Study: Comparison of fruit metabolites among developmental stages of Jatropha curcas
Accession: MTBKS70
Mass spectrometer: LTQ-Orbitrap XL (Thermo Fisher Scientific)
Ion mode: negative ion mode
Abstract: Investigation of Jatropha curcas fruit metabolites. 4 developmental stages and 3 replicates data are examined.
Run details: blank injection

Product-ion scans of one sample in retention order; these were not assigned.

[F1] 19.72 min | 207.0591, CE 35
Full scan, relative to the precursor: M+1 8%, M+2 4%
Mz 73.9995 Int 38
Mz 84.0367 Int 3
Mz 161.1004 Int 66
Mz 162.9881 Int 16
Mz 163.9717 Int 3
Mz 173.0348 Int 100
Mz 189.0337 Int 10

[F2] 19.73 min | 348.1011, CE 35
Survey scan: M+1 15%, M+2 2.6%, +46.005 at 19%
Mz 207.0658 Int 100
Mz 304.1110 Int 82

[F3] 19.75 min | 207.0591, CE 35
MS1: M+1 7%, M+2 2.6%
Mz 72.0632 Int 2
Mz 74.0652 Int 44
Mz 83.9408 Int 3
Mz 161.0845 Int 50
Mz 163.0717 Int 23
Mz 173.1070 Int 100
Mz 189.0722 Int 8

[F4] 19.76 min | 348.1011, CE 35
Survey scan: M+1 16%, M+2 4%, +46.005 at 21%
Mz 207.0986 Int 100
Mz 304.0111 Int 83

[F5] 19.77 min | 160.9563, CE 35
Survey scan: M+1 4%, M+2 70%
Mz 80.9406 Int 3
Mz 82.9960 Int 5
Mz 85.0850 Int 16
Mz 87.0567 Int 5
Mz 89.0791 Int 19
Mz 96.9687 Int 19
Mz 98.9453 Int 7
Mz 101.0116 Int 9
Mz 115.1384 Int 5
Mz 124.9707 Int 100
Mz 131.0613 Int 40
Mz 141.0246 Int 5
Mz 143.0844 Int 13

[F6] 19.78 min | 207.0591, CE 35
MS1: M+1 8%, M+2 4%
Mz 73.9826 Int 37
Mz 161.0419 Int 50
Mz 163.0534 Int 15
Mz 173.1357 Int 100
Mz 189.0289 Int 7

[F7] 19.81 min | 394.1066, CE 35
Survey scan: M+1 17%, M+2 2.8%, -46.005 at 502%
Mz 251.1152 Int 7
Mz 347.8940 Int 100
Mz 349.4337 Int 16
Mz 372.5128 Int 7

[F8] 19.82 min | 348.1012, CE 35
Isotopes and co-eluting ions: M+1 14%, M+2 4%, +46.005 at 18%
Mz 207.1449 Int 100
Mz 304.1161 Int 85

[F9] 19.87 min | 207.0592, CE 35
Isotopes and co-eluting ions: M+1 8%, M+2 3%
Mz 74.0202 Int 34
Mz 83.9379 Int 2
Mz 161.0357 Int 52
Mz 163.0871 Int 18
Mz 173.0575 Int 100
Mz 189.0710 Int 11

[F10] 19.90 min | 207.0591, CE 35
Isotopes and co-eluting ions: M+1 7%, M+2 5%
Mz 74.0010 Int 46
Mz 84.1083 Int 6
Mz 161.0936 Int 65
Mz 163.0309 Int 17
Mz 173.1838 Int 100
Mz 189.0117 Int 9

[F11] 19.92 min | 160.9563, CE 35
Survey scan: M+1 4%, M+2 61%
Mz 80.9021 Int 3
Mz 83.1022 Int 4
Mz 85.0342 Int 14
Mz 87.0485 Int 6
Mz 97.0996 Int 26
Mz 99.0219 Int 6
Mz 101.1188 Int 3
Mz 113.0871 Int 6
Mz 115.0412 Int 7
Mz 117.0410 Int 5
Mz 125.0296 Int 100
Mz 131.0226 Int 57
Mz 133.0121 Int 3
Mz 141.0647 Int 3
Mz 143.1653 Int 10

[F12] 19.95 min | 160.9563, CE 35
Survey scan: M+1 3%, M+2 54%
Mz 74.9840 Int 4
Mz 81.1079 Int 5
Mz 84.9665 Int 15
Mz 87.0169 Int 2
Mz 89.0140 Int 23
Mz 97.0178 Int 16
Mz 101.1018 Int 15
Mz 113.0215 Int 10
Mz 115.0565 Int 3
Mz 116.9923 Int 3
Mz 125.0511 Int 100
Mz 131.0248 Int 55
Mz 140.9793 Int 3
Mz 143.0844 Int 14

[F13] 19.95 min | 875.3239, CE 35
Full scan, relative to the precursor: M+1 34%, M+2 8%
Mz 507.2197 Int 4
Mz 524.7598 Int 6
Mz 557.2316 Int 3
Mz 625.4020 Int 3
Mz 626.0030 Int 11
Mz 655.8770 Int 3
Mz 667.8858 Int 17
Mz 668.5972 Int 5
Mz 709.9808 Int 100
Mz 727.7741 Int 55
Mz 728.6227 Int 4
Mz 774.3002 Int 3
Mz 828.4222 Int 32
Mz 829.0740 Int 6

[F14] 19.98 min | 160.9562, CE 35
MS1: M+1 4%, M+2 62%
Mz 83.0781 Int 6
Mz 85.0205 Int 13
Mz 89.0075 Int 19
Mz 97.0510 Int 22
Mz 113.1296 Int 9
Mz 115.1026 Int 4
Mz 117.1300 Int 4
Mz 124.9241 Int 100
Mz 131.0754 Int 44
Mz 133.0769 Int 6
Mz 143.0479 Int 13

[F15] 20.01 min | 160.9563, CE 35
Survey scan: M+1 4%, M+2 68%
Mz 59.0685 Int 2
Mz 71.1024 Int 4
Mz 72.8976 Int 2
Mz 85.0973 Int 9
Mz 87.0559 Int 4
Mz 88.9185 Int 12
Mz 97.0261 Int 19
Mz 98.9076 Int 3
Mz 113.0140 Int 9
Mz 115.0585 Int 5
Mz 116.8553 Int 7
Mz 125.0280 Int 100
Mz 131.1012 Int 45
Mz 141.1429 Int 3
Mz 143.0621 Int 5

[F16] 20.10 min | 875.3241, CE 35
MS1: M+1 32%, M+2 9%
Mz 321.7434 Int 6
Mz 461.4618 Int 6
Mz 507.0338 Int 11
Mz 525.1276 Int 23
Mz 668.2411 Int 60
Mz 709.5422 Int 34
Mz 710.1465 Int 39
Mz 727.8279 Int 100
Mz 828.4286 Int 55
Mz 829.0742 Int 16

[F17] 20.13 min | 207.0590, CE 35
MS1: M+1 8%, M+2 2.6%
Mz 71.9976 Int 2
Mz 74.0303 Int 41
Mz 84.0310 Int 2
Mz 161.0212 Int 54
Mz 163.0427 Int 19
Mz 173.0662 Int 100
Mz 189.0246 Int 12

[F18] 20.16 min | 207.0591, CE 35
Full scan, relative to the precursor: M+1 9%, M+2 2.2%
Mz 74.0988 Int 45
Mz 84.0428 Int 3
Mz 134.0583 Int 4
Mz 161.0446 Int 86
Mz 163.0284 Int 21
Mz 165.0027 Int 3
Mz 173.1341 Int 100
Mz 189.1329 Int 12

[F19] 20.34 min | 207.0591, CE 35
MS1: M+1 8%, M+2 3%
Mz 74.0353 Int 30
Mz 134.1431 Int 2
Mz 161.0966 Int 47
Mz 163.0622 Int 17
Mz 173.0016 Int 100
Mz 189.0502 Int 10

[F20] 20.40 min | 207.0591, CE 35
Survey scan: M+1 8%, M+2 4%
Mz 74.0523 Int 40
Mz 134.0923 Int 2
Mz 161.0918 Int 43
Mz 162.9556 Int 19
Mz 173.0766 Int 100
Mz 189.0911 Int 9

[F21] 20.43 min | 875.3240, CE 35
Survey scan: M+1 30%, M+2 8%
Mz 506.9791 Int 8
Mz 525.1194 Int 24
Mz 555.4225 Int 5
Mz 626.1982 Int 4
Mz 632.1522 Int 7
Mz 653.1069 Int 13
Mz 668.1660 Int 73
Mz 710.0123 Int 100
Mz 727.3449 Int 81
Mz 728.0195 Int 33
Mz 828.8061 Int 50
Mz 857.9694 Int 15

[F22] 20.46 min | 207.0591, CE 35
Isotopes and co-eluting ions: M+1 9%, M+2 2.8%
Mz 74.0540 Int 56
Mz 83.9900 Int 2
Mz 134.0980 Int 2
Mz 161.0724 Int 48
Mz 163.0937 Int 19
Mz 173.0866 Int 100
Mz 180.1355 Int 2
Mz 189.0670 Int 12

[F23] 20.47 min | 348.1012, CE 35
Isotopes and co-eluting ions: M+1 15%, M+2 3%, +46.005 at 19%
Mz 207.0840 Int 100
Mz 304.0487 Int 81

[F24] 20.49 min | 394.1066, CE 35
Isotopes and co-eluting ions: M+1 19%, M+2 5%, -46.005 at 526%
Mz 347.8519 Int 100
Mz 350.6735 Int 10
Mz 365.9832 Int 12
Mz 372.1753 Int 26
Mz 376.8485 Int 25

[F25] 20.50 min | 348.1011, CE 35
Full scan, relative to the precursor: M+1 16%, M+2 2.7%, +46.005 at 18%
Mz 207.0766 Int 100
Mz 304.0423 Int 85

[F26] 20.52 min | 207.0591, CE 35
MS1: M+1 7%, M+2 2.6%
Mz 73.9353 Int 42
Mz 134.1107 Int 3
Mz 161.0905 Int 54
Mz 163.0709 Int 15
Mz 173.1321 Int 100
Mz 189.1015 Int 13

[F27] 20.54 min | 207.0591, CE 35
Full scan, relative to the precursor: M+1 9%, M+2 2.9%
Mz 74.0192 Int 53
Mz 161.0295 Int 65
Mz 162.9453 Int 28
Mz 173.1217 Int 100
Mz 189.1372 Int 9

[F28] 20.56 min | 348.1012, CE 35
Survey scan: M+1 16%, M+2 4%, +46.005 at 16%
Mz 207.0787 Int 100
Mz 304.0562 Int 85

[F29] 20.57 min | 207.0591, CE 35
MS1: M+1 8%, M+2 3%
Mz 74.0656 Int 33
Mz 134.0732 Int 2
Mz 161.0235 Int 53
Mz 163.0121 Int 20
Mz 173.0689 Int 100
Mz 189.2135 Int 10

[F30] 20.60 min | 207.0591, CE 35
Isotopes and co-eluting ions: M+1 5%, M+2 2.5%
Mz 74.0514 Int 42
Mz 84.1045 Int 4
Mz 134.1680 Int 4
Mz 161.1167 Int 48
Mz 162.9533 Int 15
Mz 173.0366 Int 100
Mz 189.1183 Int 9

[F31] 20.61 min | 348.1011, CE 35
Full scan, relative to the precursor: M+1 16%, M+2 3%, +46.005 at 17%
Mz 207.0553 Int 100
Mz 304.0509 Int 83

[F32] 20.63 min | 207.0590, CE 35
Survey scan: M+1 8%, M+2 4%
Mz 72.0913 Int 3
Mz 73.9955 Int 48
Mz 134.0993 Int 5
Mz 161.0357 Int 55
Mz 163.0012 Int 14
Mz 173.1402 Int 100
Mz 189.1003 Int 10

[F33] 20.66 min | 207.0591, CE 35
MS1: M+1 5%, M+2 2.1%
Mz 73.9910 Int 36
Mz 134.1439 Int 4
Mz 161.0947 Int 47
Mz 163.0397 Int 15
Mz 173.1206 Int 100
Mz 189.0089 Int 8

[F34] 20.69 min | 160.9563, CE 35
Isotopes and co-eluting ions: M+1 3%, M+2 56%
Mz 58.9853 Int 6
Mz 75.0999 Int 3
Mz 85.0043 Int 11
Mz 88.9913 Int 18
Mz 97.0476 Int 24
Mz 99.0711 Int 4
Mz 113.0812 Int 7
Mz 117.0324 Int 7
Mz 124.9167 Int 100
Mz 131.0710 Int 37
Mz 132.9743 Int 4
Mz 143.0537 Int 13
Mz 145.0071 Int 3

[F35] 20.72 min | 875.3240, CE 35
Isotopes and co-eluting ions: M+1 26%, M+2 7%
Mz 524.9895 Int 2
Mz 526.2402 Int 4
Mz 580.9627 Int 2
Mz 625.9177 Int 8
Mz 668.0701 Int 61
Mz 709.9607 Int 86
Mz 727.7966 Int 100
Mz 728.7256 Int 4
Mz 811.0148 Int 3
Mz 827.8136 Int 14
Mz 828.6911 Int 22
Mz 836.6640 Int 3

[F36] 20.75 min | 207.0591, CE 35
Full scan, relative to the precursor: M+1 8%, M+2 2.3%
Mz 74.0568 Int 47
Mz 161.0992 Int 51
Mz 163.0270 Int 18
Mz 173.1278 Int 100
Mz 189.1154 Int 12

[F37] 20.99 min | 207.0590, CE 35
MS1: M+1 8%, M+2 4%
Mz 73.9745 Int 46
Mz 134.1310 Int 3
Mz 161.1419 Int 51
Mz 162.9108 Int 13
Mz 173.0913 Int 100
Mz 189.0244 Int 15

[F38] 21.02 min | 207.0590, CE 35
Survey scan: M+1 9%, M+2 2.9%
Mz 72.0512 Int 2
Mz 73.9833 Int 36
Mz 161.1406 Int 39
Mz 162.9851 Int 12
Mz 173.1311 Int 100
Mz 189.1538 Int 15

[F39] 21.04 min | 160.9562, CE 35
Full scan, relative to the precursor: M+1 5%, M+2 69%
Mz 71.0837 Int 7
Mz 73.1018 Int 3
Mz 83.0107 Int 2
Mz 89.0190 Int 24
Mz 97.0528 Int 22
Mz 99.1342 Int 2
Mz 101.0468 Int 5
Mz 112.9940 Int 11
Mz 115.1349 Int 4
Mz 116.9811 Int 2
Mz 125.0172 Int 100
Mz 131.1292 Int 66
Mz 132.9848 Int 5
Mz 143.0531 Int 14

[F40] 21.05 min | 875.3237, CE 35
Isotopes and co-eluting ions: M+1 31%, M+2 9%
Mz 523.8668 Int 4
Mz 524.9595 Int 5
Mz 625.5896 Int 23
Mz 633.3646 Int 3
Mz 667.9949 Int 79
Mz 668.6104 Int 15
Mz 708.2123 Int 4
Mz 709.9719 Int 89
Mz 710.5966 Int 2
Mz 723.9947 Int 6
Mz 727.0768 Int 14
Mz 727.8152 Int 100
Mz 828.4970 Int 51
Mz 829.1718 Int 30
Mz 856.9427 Int 5

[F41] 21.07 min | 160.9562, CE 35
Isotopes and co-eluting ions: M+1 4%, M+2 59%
Mz 59.0597 Int 7
Mz 85.1052 Int 20
Mz 89.0496 Int 26
Mz 97.1109 Int 30
Mz 99.0756 Int 7
Mz 113.0890 Int 9
Mz 114.8894 Int 4
Mz 117.0197 Int 5
Mz 124.9959 Int 100
Mz 129.1581 Int 5
Mz 131.0526 Int 58
Mz 133.0459 Int 5
Mz 140.9099 Int 3
Mz 145.1416 Int 3

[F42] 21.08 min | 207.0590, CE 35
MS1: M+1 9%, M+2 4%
Mz 72.0142 Int 2
Mz 74.0428 Int 40
Mz 84.0613 Int 3
Mz 161.1078 Int 39
Mz 163.0479 Int 15
Mz 173.0568 Int 100
Mz 189.1575 Int 11

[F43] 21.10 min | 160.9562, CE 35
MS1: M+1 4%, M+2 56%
Mz 71.0561 Int 8
Mz 73.0200 Int 4
Mz 80.8734 Int 3
Mz 85.0866 Int 15
Mz 89.0929 Int 27
Mz 96.9323 Int 34
Mz 99.0882 Int 14
Mz 100.9483 Int 5
Mz 116.9903 Int 10
Mz 125.0374 Int 100
Mz 131.1080 Int 50
Mz 133.0767 Int 3
Mz 143.0583 Int 13

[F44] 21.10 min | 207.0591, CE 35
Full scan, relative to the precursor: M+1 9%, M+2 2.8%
Mz 73.9769 Int 31
Mz 84.0679 Int 3
Mz 134.1268 Int 3
Mz 161.0216 Int 39
Mz 162.9318 Int 16
Mz 173.1303 Int 100
Mz 189.0991 Int 11

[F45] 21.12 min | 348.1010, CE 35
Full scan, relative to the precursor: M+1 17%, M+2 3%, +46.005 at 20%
Mz 207.0657 Int 100
Mz 304.0670 Int 82

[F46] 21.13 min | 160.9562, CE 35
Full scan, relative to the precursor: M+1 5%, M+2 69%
Mz 71.0602 Int 2
Mz 81.0528 Int 5
Mz 85.0912 Int 11
Mz 87.0249 Int 3
Mz 89.0241 Int 20
Mz 97.0907 Int 18
Mz 99.1358 Int 2
Mz 113.0713 Int 5
Mz 125.0653 Int 100
Mz 131.0936 Int 46
Mz 133.1308 Int 3
Mz 143.1229 Int 8

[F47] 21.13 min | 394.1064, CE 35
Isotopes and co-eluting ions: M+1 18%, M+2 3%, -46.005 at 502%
Mz 169.0377 Int 13
Mz 206.7788 Int 41
Mz 261.7061 Int 13
Mz 278.8542 Int 12
Mz 317.1594 Int 18
Mz 319.9779 Int 25
Mz 322.2075 Int 16
Mz 347.9465 Int 100

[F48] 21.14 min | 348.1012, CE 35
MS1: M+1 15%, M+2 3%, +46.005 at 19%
Mz 207.0484 Int 100
Mz 304.0504 Int 84

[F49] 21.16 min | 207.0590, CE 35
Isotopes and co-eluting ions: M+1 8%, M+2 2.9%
Mz 74.0015 Int 38
Mz 83.9105 Int 2
Mz 134.0242 Int 3
Mz 161.1221 Int 47
Mz 162.9846 Int 16
Mz 173.1064 Int 100
Mz 189.0915 Int 13

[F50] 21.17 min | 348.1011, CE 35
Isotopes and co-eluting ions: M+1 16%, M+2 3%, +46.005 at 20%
Mz 207.1354 Int 100
Mz 304.0740 Int 85

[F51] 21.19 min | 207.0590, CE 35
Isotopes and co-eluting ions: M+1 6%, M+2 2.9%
Mz 74.0673 Int 36
Mz 84.0792 Int 3
Mz 134.0833 Int 3
Mz 160.9722 Int 42
Mz 163.0656 Int 15
Mz 173.1619 Int 100
Mz 189.1607 Int 8

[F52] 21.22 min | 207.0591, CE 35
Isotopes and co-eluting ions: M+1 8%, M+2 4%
Mz 72.1064 Int 3
Mz 73.9826 Int 36
Mz 134.1649 Int 3
Mz 161.1153 Int 55
Mz 163.0615 Int 14
Mz 173.1053 Int 100
Mz 189.0665 Int 14

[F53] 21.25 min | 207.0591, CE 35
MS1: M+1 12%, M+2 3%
Mz 73.9371 Int 40
Mz 134.0846 Int 4
Mz 161.0717 Int 55
Mz 162.9803 Int 20
Mz 173.1445 Int 100
Mz 189.1490 Int 10

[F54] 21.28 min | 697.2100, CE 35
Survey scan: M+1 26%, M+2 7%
Mz 206.9350 Int 30
Mz 304.1249 Int 64
Mz 347.8913 Int 100
Mz 348.8100 Int 3
Mz 425.2294 Int 5
Mz 494.0527 Int 3
Mz 503.7568 Int 2
Mz 515.2417 Int 2
Mz 537.3691 Int 4
Mz 538.1096 Int 2
Mz 541.1561 Int 3
Mz 592.9723 Int 24
Mz 618.9984 Int 16
Mz 620.6526 Int 3
Mz 638.0820 Int 5
Mz 639.1757 Int 6
Mz 652.9203 Int 13
Mz 669.5717 Int 2

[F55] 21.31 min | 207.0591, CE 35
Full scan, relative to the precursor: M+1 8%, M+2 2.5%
Mz 73.9625 Int 35
Mz 161.0835 Int 54
Mz 163.0597 Int 15
Mz 173.1230 Int 100
Mz 189.0905 Int 10

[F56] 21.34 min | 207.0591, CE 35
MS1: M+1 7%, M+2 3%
Mz 74.0086 Int 43
Mz 161.1096 Int 49
Mz 163.0880 Int 24
Mz 165.1592 Int 3
Mz 173.0969 Int 100
Mz 189.2108 Int 10

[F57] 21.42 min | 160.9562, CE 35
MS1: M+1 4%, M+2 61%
Mz 70.9667 Int 8
Mz 73.0641 Int 2
Mz 81.0484 Int 7
Mz 83.0319 Int 3
Mz 85.1098 Int 15
Mz 87.0853 Int 10
Mz 88.9978 Int 24
Mz 97.0956 Int 26
Mz 99.0844 Int 10
Mz 101.0903 Int 6
Mz 113.0865 Int 11
Mz 115.0602 Int 2
Mz 125.0209 Int 100
Mz 131.0214 Int 56
Mz 133.1086 Int 3
Mz 141.0481 Int 5
Mz 143.0604 Int 8

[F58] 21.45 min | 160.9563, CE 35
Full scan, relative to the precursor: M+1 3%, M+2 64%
Mz 68.8914 Int 3
Mz 83.0365 Int 2
Mz 85.0539 Int 18
Mz 87.0658 Int 8
Mz 89.1077 Int 22
Mz 97.0446 Int 21
Mz 99.1354 Int 7
Mz 113.1554 Int 4
Mz 115.1300 Int 3
Mz 124.9524 Int 100
Mz 131.1176 Int 67
Mz 143.0231 Int 13

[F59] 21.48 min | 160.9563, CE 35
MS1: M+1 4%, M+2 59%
Mz 59.0730 Int 3
Mz 73.0289 Int 2
Mz 81.0307 Int 4
Mz 83.0443 Int 6
Mz 89.0240 Int 21
Mz 97.1075 Int 25
Mz 99.1207 Int 5
Mz 101.0618 Int 5
Mz 115.1498 Int 3
Mz 124.9307 Int 100
Mz 131.0498 Int 54
Mz 143.1013 Int 17

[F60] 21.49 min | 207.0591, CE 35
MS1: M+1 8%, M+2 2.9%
Mz 74.0236 Int 42
Mz 84.0665 Int 3
Mz 161.1201 Int 45
Mz 163.0347 Int 13
Mz 164.1092 Int 2
Mz 173.0293 Int 100
Mz 189.1416 Int 12
